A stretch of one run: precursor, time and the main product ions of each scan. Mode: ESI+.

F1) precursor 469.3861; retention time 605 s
faint (≤ 5 %):
279.8261; 341.1465; 427.2118
moderate (5–25 %):
89.0605; 212.2470; 249.0492; 274.7748; 285.0108; 312.3183; 324.6776; 343.1652; 381.8120; 411.2091; 413.3726; 423.2684; 454.3356; 461.2299; 466.2984; 467.3808
intense (> 25 %):
469.3882

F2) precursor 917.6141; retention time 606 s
moderate (5–25 %):
109.0722; 200.1229; 219.1720; 311.2899; 416.1817; 451.9069; 455.2938; 472.2467; 507.9422; 528.3657; 529.3171; 559.5372; 583.3654; 584.3611; 639.4331; 676.3502; 677.3683; 694.3615; 716.4879; 731.4152; 750.4379; 781.5413
intense (> 25 %):
415.1765; 471.2384; 527.3014; 528.3055; 563.2230; 581.2359; 582.2389; 619.2824; 637.2999; 638.3115; 675.3553; 693.3630; 732.4152; 749.4263

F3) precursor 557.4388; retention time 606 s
moderate (5–25 %):
300.0646; 352.1532; 483.2246; 496.8878; 549.3661; 554.8403; 555.2852
intense (> 25 %):
557.4406

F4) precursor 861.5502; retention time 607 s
moderate (5–25 %):
115.0758; 164.1149; 177.1399; 184.0236; 185.8429; 284.2663; 285.3499; 307.9729; 321.1330; 416.1808; 524.1758; 529.3052; 575.4146; 582.2413; 675.6169; 735.5232; 749.4382; 777.5595; 861.5545
intense (> 25 %):
76.9154; 184.0739; 415.1781; 433.1861; 471.2390; 472.2391; 473.2501; 527.3004; 528.2983; 563.2266; 581.2471; 603.5364; 619.2906; 620.2930; 675.3517; 732.4194; 859.5477

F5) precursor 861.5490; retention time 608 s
moderate (5–25 %):
109.0967; 115.0734; 125.1273; 129.0670; 165.9302; 184.0697; 195.0093; 207.9947; 211.9657; 219.1833; 226.9498; 292.1215; 308.9962; 322.0132; 377.1913; 416.1860; 528.3503; 575.4083; 582.2384; 604.5353; 619.3067; 637.2907; 638.3122; 641.7829; 675.3442; 676.3595; 693.3591; 718.7014; 728.5940; 799.5192; 861.5600
intense (> 25 %):
415.1737; 471.2361; 527.2952; 528.3032; 581.2379

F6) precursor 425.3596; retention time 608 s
faint (≤ 5 %):
307.1609; 389.7839; 422.1312
moderate (5–25 %):
164.0152; 213.9616; 214.9863; 219.1156; 271.0927; 276.2028; 287.7180; 315.6780; 349.1893; 364.1564; 371.0356; 423.0466
intense (> 25 %):
425.3583

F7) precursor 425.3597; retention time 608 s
faint (≤ 5 %):
236.0928; 273.0764; 288.7303; 307.0667; 311.2293; 324.1110; 341.2924; 390.3843
moderate (5–25 %):
167.0998; 185.9941; 225.1325; 227.1833; 280.1081; 282.2814; 288.8587; 314.1539; 338.1488; 356.1924; 369.3793; 381.3061
intense (> 25 %):
425.3590

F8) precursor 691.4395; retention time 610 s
moderate (5–25 %):
104.1039; 124.9942; 131.0988; 157.1192; 178.0910; 185.0766; 205.0845; 206.0958; 223.0986; 234.0728; 252.0974; 253.0935; 261.1096; 264.2573; 269.1016; 270.1019; 284.2898; 298.2664; 322.0967; 325.1688; 445.2506; 463.2387; 552.5203; 580.3604; 585.4669; 611.4677; 618.4280; 631.4150; 688.4656; 688.6794; 689.4885; 689.5613; 689.6761
intense (> 25 %):
184.0723; 251.0905; 691.4397

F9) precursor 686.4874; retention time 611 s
moderate (5–25 %):
131.0896; 157.1242; 159.0863; 175.1322; 179.0021; 184.0775; 198.0558; 215.1589; 217.1169; 223.1051; 234.0837; 235.1629; 252.0943; 253.1012; 262.1546; 272.1877; 275.0814; 289.1445; 308.1562; 309.1633; 325.2152; 326.1720; 331.2402; 383.2350; 394.2480; 425.3199; 438.2794; 463.2815; 503.2847; 524.4672; 631.4276
intense (> 25 %):
205.0842; 233.0810; 251.0910; 269.1023; 325.1664

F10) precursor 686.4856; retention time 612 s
moderate (5–25 %):
101.0675; 133.0864; 149.0574; 152.1065; 152.8355; 161.0656; 171.0809; 173.0444; 177.0885; 207.0976; 209.0963; 211.1248; 223.0937; 233.1703; 238.1014; 252.0950; 270.1078; 271.1045; 293.1082; 303.1612; 307.1481; 309.1396; 309.1872; 311.1134; 323.1785; 381.2281; 406.8471; 497.3087; 498.3199; 519.2900; 686.4770
intense (> 25 %):
233.0793; 251.0914; 269.1035; 308.1476; 325.1680

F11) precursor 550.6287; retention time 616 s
moderate (5–25 %):
130.0923; 142.9328; 175.1532; 177.1081; 177.1610; 181.0744; 199.1370; 201.0603; 210.1900; 229.1085; 245.1556; 264.9167; 269.2635; 273.2906; 281.2929; 282.2771; 295.2288; 296.2539; 298.2569; 299.3142; 299.3383; 311.3283; 313.2850; 349.1862; 361.0985; 361.1589; 402.1773; 417.3386; 427.2691; 454.1914; 495.3158; 503.3200; 531.1985; 548.4111
intense (> 25 %):
239.2284; 550.6270

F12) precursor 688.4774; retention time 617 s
moderate (5–25 %):
90.9786; 117.0911; 150.0955; 153.0863; 173.0679; 184.0726; 187.0744; 205.0894; 206.0918; 216.1016; 219.1720; 227.1329; 233.0788; 252.0934; 262.1431; 270.1053; 307.1545; 308.1512; 309.1457; 347.3018; 381.2195; 389.2236; 516.3212; 519.3141; 549.4869; 576.3514; 626.4221; 631.4176; 645.8090; 686.4602
intense (> 25 %):
223.0942; 251.0904; 269.1035; 325.1620; 628.4612; 688.4762

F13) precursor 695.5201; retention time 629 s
moderate (5–25 %):
87.0402; 87.0940; 101.0714; 102.0671; 121.0648; 131.0666; 133.0999; 145.0651; 145.0843; 155.0996; 156.9943; 165.0531; 184.0730; 186.0756; 200.1169; 228.1343; 246.1419; 247.1517; 248.1554; 256.1302; 257.1411; 274.1361; 276.1566; 284.1283; 292.1567; 296.8290; 302.1400; 321.1542; 322.1578; 331.2069; 338.1578; 394.2190; 407.2474; 506.3400; 507.3364
intense (> 25 %):
320.1496

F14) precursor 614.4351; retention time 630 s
moderate (5–25 %):
85.0943; 99.0786; 111.1137; 136.0235; 139.0706; 168.1058; 177.0889; 203.1281; 204.1352; 212.1014; 227.1980; 242.2841; 269.2364; 272.2718; 282.2777; 283.2538; 283.2832; 285.2848; 299.3062; 310.3218; 312.2889; 314.0583; 317.0209; 323.2058; 373.1976; 374.1852; 390.1886; 391.2051; 414.8231; 446.2601; 448.2401; 556.3794; 568.4001; 611.4010
intense (> 25 %):
502.3088; 614.4349

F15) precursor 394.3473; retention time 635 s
faint (≤ 5 %):
177.0025; 184.0695; 213.1111; 214.9870; 215.7659; 229.0035; 258.0799; 282.2057; 298.0092; 308.2289; 311.2375; 313.2080; 324.2656; 333.1970; 337.1785; 379.8688; 390.8573
moderate (5–25 %):
135.0997; 154.8600; 158.1951; 206.2034; 290.9854; 322.2508; 322.3182; 323.2615; 355.2527; 379.3072
intense (> 25 %):
134.0960; 394.3494

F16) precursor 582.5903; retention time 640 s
moderate (5–25 %):
87.0384; 115.0842; 133.0794; 141.1275; 142.8828; 149.0718; 185.1144; 191.1234; 221.1362; 245.2084; 246.2180; 252.9636; 254.2616; 257.0905; 263.1917; 280.2717; 283.2774; 287.1186; 300.3065; 311.2798; 314.3131; 378.3470; 431.3465; 435.1987; 444.0849; 445.4431; 451.0912; 505.3555; 519.5253; 537.5344; 538.5433; 548.4854; 580.4412
intense (> 25 %):
281.2928; 282.2784; 299.3052

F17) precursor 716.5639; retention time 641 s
moderate (5–25 %):
88.0616; 96.0942; 101.9871; 123.1145; 125.0809; 144.0736; 146.9824; 185.0732; 201.9381; 252.2675; 254.2492; 265.2707; 286.1127; 289.1506; 325.0879; 339.2824; 341.1595; 381.3112; 436.2823; 438.2294; 482.3643; 506.5195; 518.4990; 519.4921; 520.5034; 532.3542; 536.5031; 537.5084; 576.5400; 577.5250; 578.5227; 588.1010; 607.3348; 698.5624
intense (> 25 %):
184.0735; 264.2657

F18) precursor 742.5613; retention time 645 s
faint (≤ 5 %):
101.0678; 105.0656; 237.0844; 552.5099; 573.4841
moderate (5–25 %):
81.0707; 97.1005; 117.0913; 146.9798; 157.1219; 171.1150; 181.0560; 185.0739; 186.0084; 206.1920; 215.1607; 235.0747; 252.1333; 267.2681; 300.3749; 433.2238; 437.2797; 553.5004; 559.5613; 563.5417; 575.4724; 589.5533; 600.4974; 603.5411; 605.5366; 683.4989; 697.4775; 703.4537; 742.5715
intense (> 25 %):
184.0728; 195.0038

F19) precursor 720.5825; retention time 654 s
faint (≤ 5 %):
145.9982; 156.9746; 184.1141; 187.0778; 264.2603; 279.2709; 291.1443; 581.4890; 621.4169; 658.6273; 659.4642
moderate (5–25 %):
99.1126; 101.0696; 123.1165; 124.9998; 147.9865; 185.0755; 339.2910; 379.2795; 386.1432; 417.0868; 429.2930; 505.2885; 537.5075; 575.5142; 577.5139; 578.5157; 592.1857; 596.0571; 605.5510; 626.5015; 674.5162; 717.4899; 718.5355; 718.6705
intense (> 25 %):
184.0741

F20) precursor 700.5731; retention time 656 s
moderate (5–25 %):
87.9720; 90.0443; 135.0058; 157.1241; 165.1096; 198.2208; 204.1303; 215.1587; 227.1779; 252.2690; 254.2015; 256.2755; 267.9441; 269.2603; 283.2794; 338.2813; 339.2874; 427.3473; 475.2825; 477.3606; 490.5065; 491.4980; 502.5015; 503.4940; 520.5096; 521.5135; 533.3287; 682.5620; 683.5667; 684.5697; 685.5579; 699.0099
intense (> 25 %):
184.0734; 264.2685; 265.2690; 282.2752

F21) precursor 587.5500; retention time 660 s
faint (≤ 5 %):
90.9749; 104.0066; 162.0411; 162.9914; 184.8903; 301.3051; 331.2042; 337.3098; 345.0756; 394.9709; 411.0402; 443.2188; 447.3674; 460.9656; 465.3892; 479.1956; 508.5519; 519.2860; 520.2967; 548.4303; 549.6600; 575.8203; 579.4321; 580.3176; 581.7503; 583.9387; 584.4240; 585.4095; 585.4598
moderate (5–25 %):
109.0245; 457.0560; 540.5542; 562.6405
intense (> 25 %):
587.5494

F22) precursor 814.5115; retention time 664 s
moderate (5–25 %):
87.0999; 131.0330; 141.1609; 166.1153; 199.1290; 207.9989; 232.2004; 283.2555; 311.1186; 341.0370; 361.1560; 378.1508; 436.2442; 573.4842; 574.5098; 574.5908; 606.5532; 622.4644; 627.5367; 629.5418; 697.4826; 698.4835; 754.5386; 755.5274; 757.5547; 758.5424; 758.5776; 759.5711; 761.5964; 810.3596; 811.6180; 812.4986; 812.6132
intense (> 25 %):
146.9814; 184.0746; 756.5498

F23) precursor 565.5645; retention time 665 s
moderate (5–25 %):
121.0998; 123.1119; 163.1559; 184.0743; 189.7816; 206.8941; 215.1875; 215.8879; 252.2665; 264.2340; 264.2685; 265.2625; 271.1582; 281.2970; 283.2834; 285.3122; 300.3069; 310.1118; 310.3814; 312.2860; 319.0457; 328.3384; 393.1900; 431.3500; 459.5356; 512.2734; 519.2935; 527.4337; 561.3570; 562.3215
intense (> 25 %):
282.2785; 299.3004; 309.3251; 310.3108; 311.3078; 327.3315

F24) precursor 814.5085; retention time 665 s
moderate (5–25 %):
86.0932; 88.0427; 101.0954; 144.1137; 146.8133; 146.9820; 184.0150; 203.1257; 215.1787; 227.2014; 258.1651; 261.1700; 264.2631; 339.2917; 340.2928; 408.2227; 509.8602; 573.4845; 605.5449; 624.5200; 626.5046; 627.5149; 697.4867; 698.4911; 751.5223; 752.5389; 754.5334; 755.5421; 760.5641; 811.6138; 812.6723
intense (> 25 %):
184.0720; 207.9961; 756.5485; 757.5464; 812.6063

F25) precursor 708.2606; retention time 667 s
moderate (5–25 %):
104.1033; 141.1033; 177.1046; 185.0775; 186.0804; 197.1354; 200.1191; 200.9551; 266.2826; 283.2650; 288.1389; 313.2660; 348.1008; 350.9363; 399.0760; 416.1193; 418.9911; 424.2319; 432.2947; 456.9938; 481.0658; 495.3356; 503.4381; 506.3459; 511.5758; 511.6198; 651.1972; 662.6965; 668.2341; 670.2744; 705.5493; 706.5423; 708.2587
intense (> 25 %):
184.0727; 667.2400; 669.2351

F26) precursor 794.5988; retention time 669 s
moderate (5–25 %):
95.0855; 101.0750; 109.1013; 135.1237; 137.1346; 146.9852; 147.9842; 165.1173; 185.0713; 198.9752; 209.1970; 216.9851; 221.1423; 227.1720; 311.2618; 337.2694; 339.2880; 340.2916; 342.3114; 459.2557; 462.2551; 503.5031; 603.5400; 605.5383; 615.9340; 625.5246; 651.5181; 666.4800; 667.1389; 728.5153; 735.5360; 737.5186; 791.3445; 794.5923
intense (> 25 %):
184.0723; 195.0020

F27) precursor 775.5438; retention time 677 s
moderate (5–25 %):
85.0086; 125.0016; 131.0305; 133.0635; 146.9818; 162.9612; 173.0759; 213.1662; 229.0755; 279.1250; 284.2697; 309.2800; 312.9476; 337.2695; 362.2934; 377.2038; 383.3635; 387.2850; 417.2212; 441.2497; 493.3096; 517.3760; 571.5967; 575.3526; 575.4480; 577.5264; 597.4883; 598.4721; 663.4218; 719.4583; 721.4847; 725.5621; 731.4976
intense (> 25 %):
184.0727; 185.0758; 195.0034

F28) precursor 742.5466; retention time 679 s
moderate (5–25 %):
86.0913; 99.1164; 101.0694; 128.8322; 147.0061; 164.0076; 185.0779; 186.0783; 189.0867; 195.0020; 221.1359; 233.0784; 247.0855; 254.9844; 263.1467; 267.1697; 269.1028; 270.1078; 290.1306; 308.1479; 309.1522; 339.3051; 381.2226; 395.3886; 570.3745; 603.5400; 604.5269; 605.5555; 629.6939; 632.4154; 681.4771; 683.4908; 684.4961
intense (> 25 %):
146.9817; 184.0719; 251.0900

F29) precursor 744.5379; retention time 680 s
faint (≤ 5 %):
114.1282; 176.9936; 250.8204; 252.1349; 257.2552; 263.1487; 316.3098; 666.4734; 696.4759
moderate (5–25 %):
146.9785; 185.0737; 195.0010; 196.0679; 205.0804; 215.0732; 229.1406; 251.0887; 252.0931; 269.0997; 308.1550; 381.2267; 463.2148; 552.5128; 572.3824; 603.5301; 604.5403; 605.5486; 632.4167; 683.4913; 684.5026; 687.4791; 742.5135; 742.5474; 742.6238; 744.5396
intense (> 25 %):
184.0720

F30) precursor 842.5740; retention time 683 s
moderate (5–25 %):
87.0411; 124.0848; 146.9815; 185.1175; 198.9830; 204.0851; 275.1113; 309.1463; 314.1199; 328.1581; 365.1788; 366.1824; 366.7189; 380.9855; 458.2791; 461.2628; 467.3985; 566.9492; 599.4905; 630.5892; 670.4708; 697.4982; 711.5275; 723.4702; 772.3309; 772.5795; 782.6682; 783.5779; 785.5538; 787.5648
intense (> 25 %):
184.0723; 229.1389; 346.1617; 364.1750; 782.5607; 842.5748

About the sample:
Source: Homo sapiens
MS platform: maXis
Time: day -66
Material: sputum
Clinical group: non-cystic fibrosis
Method: maXis
Dataset: Rapid Response non-CF1
